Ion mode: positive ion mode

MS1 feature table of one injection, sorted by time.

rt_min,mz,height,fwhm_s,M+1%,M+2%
44.86,189.018,1.8e4,48,-,-
44.86,546.278,1.1e4,17,-,-
44.86,686.498,9.0e3,15,-,-
44.86,561.827,8.6e3,11,-,-
44.89,266.232,2.4e4,19,-,-
44.89,1123.718,2.3e4,15,-,-
44.89,779.568,1.5e4,44,-,-
44.89,1120.654,9.4e3,23,-,-
44.89,975.545,8.6e3,19,-,-
44.92,304.641,2.0e4,146,-,-
44.92,1134.747,1.6e4,91,-,-
44.92,716.536,1.2e4,21,-,-
44.92,1142.655,1.2e4,19,-,-
44.92,707.431,1.0e4,71,-,-
44.92,1279.711,9.6e3,15,-,-
44.96,673.480,1.1e4,27,-,-
44.99,189.018,1.6e4,30,-,-
44.99,378.018,1.2e4,17,-,-
44.99,782.552,1.1e4,23,-,-
45.02,1119.653,1.8e4,126,-,-
45.02,712.488,1.2e4,15,-,-
45.02,253.086,1.1e4,37,-,-
45.02,818.914,1.1e4,12,-,-
45.02,716.584,9.2e3,41,-,-
45.05,308.000,2.6e4,17,-,-
45.05,694.453,1.7e4,64,-,-
45.05,117.589,1.5e4,88,-,-
45.05,686.454,1.1e4,60,-,-
45.05,716.600,8.9e3,15,-,-
45.08,811.402,1.9e4,71,-,-
45.08,236.177,1.1e4,68,-,-
45.12,327.271,2.2e4,155,-,-
45.12,852.561,1.2e4,21,-,-
45.12,810.939,9.8e3,32,-,-
45.15,223.467,1.1e4,30,-,-
45.18,1123.718,2.3e4,7,-,-
45.18,757.543,1.3e4,45,-,-
45.18,716.535,1.3e4,24,-,-
45.18,726.471,1.0e4,106,-,-
45.21,309.997,2.4e4,20,-,-
45.21,342.741,1.3e4,78,-,-
45.24,959.650,1.3e4,82,-,-
45.27,708.468,3.8e4,369,-,-
45.27,389.112,9.8e3,44,-,-
45.27,810.453,8.6e3,43,-,-
45.30,188.019,2.9e4,24,-,-
45.30,617.514,2.7e4,110,-,-
45.30,376.021,1.5e4,20,-,-
45.30,378.018,1.4e4,17,-,-
45.30,672.468,1.3e4,67,-,-
45.30,223.468,1.3e4,9,-,-
45.30,1120.658,8.5e3,17,-,-
45.33,1142.661,1.3e4,15,-,-
45.33,117.589,1.2e4,22,-,-
45.36,381.035,3.8e4,19,-,-
45.36,756.516,2.3e4,129,-,-
45.36,647.392,1.3e4,49,-,-
45.39,382.029,3.5e4,32,-,-
45.39,236.180,1.6e4,62,-,-
45.39,235.186,1.2e4,114,-,-
45.39,1101.768,9.8e3,53,-,-
45.39,608.267,8.5e3,13,-,-
45.42,711.463,1.4e4,140,55,-
45.45,958.647,2.5e4,51,-,-
45.45,463.131,2.4e4,90,-,-
45.49,381.035,3.7e4,9,-,-
45.49,493.117,1.9e4,71,-,-
45.49,189.018,1.8e4,24,-,-
45.49,857.519,1.8e4,147,-,-
45.49,778.539,1.2e4,19,-,-
45.49,711.513,9.5e3,52,-,-
45.52,729.526,2.2e4,133,-,-
45.52,714.507,1.1e4,52,-,-
45.55,727.511,3.7e4,236,-,-
45.55,266.232,2.8e4,65,-,-
45.55,609.238,1.3e4,75,-,-
45.55,810.938,1.2e4,19,-,-
45.55,1119.768,9.4e3,17,-,-
45.58,380.040,1.6e4,19,-,-
45.58,1123.534,9.1e3,22,-,-
45.61,308.000,3.0e4,17,-,-
45.61,309.997,2.4e4,37,-,-
45.61,827.563,1.1e4,15,-,-
45.61,376.052,8.8e3,41,-,-
45.61,1100.715,8.5e3,19,-,-
45.64,188.018,2.7e4,59,-,-
45.64,189.018,1.6e4,30,-,-
45.64,378.018,1.6e4,19,-,-
45.64,673.479,1.2e4,15,-,-
45.67,818.915,1.2e4,11,-,-
45.67,704.514,1.1e4,15,-,-
45.67,933.635,9.9e3,15,-,-
45.67,710.450,9.7e3,15,-,-
45.67,702.474,8.6e3,48,-,-
45.70,758.561,2.7e4,118,-,-
45.70,311.994,1.0e4,28,-,-
45.70,688.491,8.9e3,39,-,-
45.74,555.175,2.4e4,17,-,-
45.74,598.491,1.5e4,127,-,-
45.74,757.520,1.1e4,76,-,-
45.74,686.500,9.4e3,30,-,-
45.80,711.481,1.3e4,22,-,-
45.80,758.498,1.0e4,20,-,-
45.83,338.342,1.3e4,41,-,-
45.83,405.197,1.0e4,37,-,-
45.86,609.269,2.1e4,20,-,-
45.89,188.019,2.5e4,13,-,-
45.89,269.809,1.1e4,24,-,-
45.89,610.306,9.6e3,52,-,-
45.89,235.165,9.6e3,22,-,-
45.89,223.466,8.6e3,35,-,-
45.92,327.271,2.4e4,22,-,-
45.92,1442.035,1.0e4,20,-,-
45.92,726.378,9.1e3,33,-,-
45.95,308.000,3.1e4,26,-,-
45.95,189.018,1.5e4,33,-,-
45.95,741.526,8.4e3,26,-,-
46.01,1103.703,4.1e4,926,-,-
46.01,715.455,2.1e4,41,-,-
46.01,756.573,1.2e4,78,-,-
46.01,253.086,9.3e3,20,-,-
46.04,756.539,2.1e4,139,-,-
46.04,249.206,1.3e4,45,-,-
46.04,223.470,1.1e4,13,-,-
46.04,726.472,8.6e3,66,-,-
46.08,345.282,1.4e4,56,-,-
46.08,117.590,1.2e4,33,-,-
46.08,669.448,1.0e4,20,-,-
46.08,389.112,1.0e4,30,-,-
46.08,342.732,9.2e3,74,-,-
46.08,559.364,9.1e3,48,-,-
46.11,188.019,3.2e4,35,-,-
46.11,189.018,1.9e4,43,-,-
46.11,376.021,1.8e4,19,-,-
46.11,810.939,1.2e4,65,-,-
46.11,1125.618,1.0e4,15,-,-
46.11,540.594,9.9e3,113,-,-
46.11,595.473,9.2e3,17,-,-
46.14,308.000,3.6e4,7,-,-
46.14,541.281,2.7e4,9,-,-
46.14,655.397,1.2e4,26,-,-
46.17,359.748,1.5e4,20,-,-
46.17,377.046,1.4e4,50,-,-
46.20,327.271,2.2e4,49,-,-
46.23,1132.740,4.6e4,617,-,-
46.23,397.383,1.3e4,32,-,-
46.26,266.232,2.7e4,24,-,-
46.26,117.589,1.3e4,46,-,-
46.26,236.179,1.2e4,19,-,-
46.26,1140.574,1.0e4,20,-,-
46.26,710.450,8.5e3,17,-,-
46.29,710.471,1.3e4,41,-,-
46.29,539.623,1.2e4,15,-,-
46.29,539.638,1.2e4,21,-,-
46.29,803.562,1.0e4,17,-,-
46.32,1319.767,1.6e4,26,-,-
46.32,855.503,1.3e4,32,-,-
46.35,871.573,1.0e4,30,-,-
46.38,818.915,1.6e4,38,-,-
46.38,376.021,1.4e4,23,-,-
46.38,709.496,1.3e4,37,-,-
46.38,686.499,8.9e3,19,-,-
46.42,308.000,2.9e4,15,-,-
46.42,610.273,1.3e4,41,-,-
46.42,704.513,1.1e4,21,-,-
46.42,640.286,1.0e4,26,-,-
46.45,551.853,1.9e4,55,-,-
46.45,1101.615,1.7e4,7,-,-
46.45,702.214,1.6e4,22,-,-
46.48,309.997,2.1e4,9,-,-
46.48,1146.755,1.3e4,49,-,-
46.51,712.488,1.5e4,28,-,-
46.54,597.488,2.9e4,154,-,-
46.54,379.046,1.2e4,45,-,-
46.54,1139.573,1.0e4,37,-,-
46.54,540.623,1.0e4,17,-,-
46.54,1060.511,9.3e3,24,-,-
46.54,673.480,8.7e3,13,-,-
46.57,537.149,1.6e4,83,-,-
46.57,705.449,1.3e4,47,-,-
46.57,828.576,1.1e4,32,-,-
46.57,561.827,9.3e3,114,-,-
46.60,253.086,1.5e4,17,-,-
46.60,757.543,1.0e4,11,-,-
46.63,1119.767,1.0e4,32,-,-
46.67,188.019,2.6e4,17,-,-
46.67,1123.533,1.2e4,81,-,-
46.67,1062.509,1.0e4,26,-,-
46.70,381.035,4.2e4,23,18,-
46.70,308.000,2.9e4,19,-,-
46.70,338.342,1.5e4,51,-,-
46.70,249.206,1.3e4,38,-,-
46.70,304.636,9.0e3,66,-,-
46.73,235.186,1.2e4,47,-,-
46.73,609.238,1.1e4,19,-,-
46.76,188.020,2.8e4,9,-,-
46.76,266.232,2.3e4,21,-,-
46.76,117.590,1.2e4,69,-,-
46.76,762.528,8.8e3,21,-,-
46.79,382.029,3.1e4,15,-,-
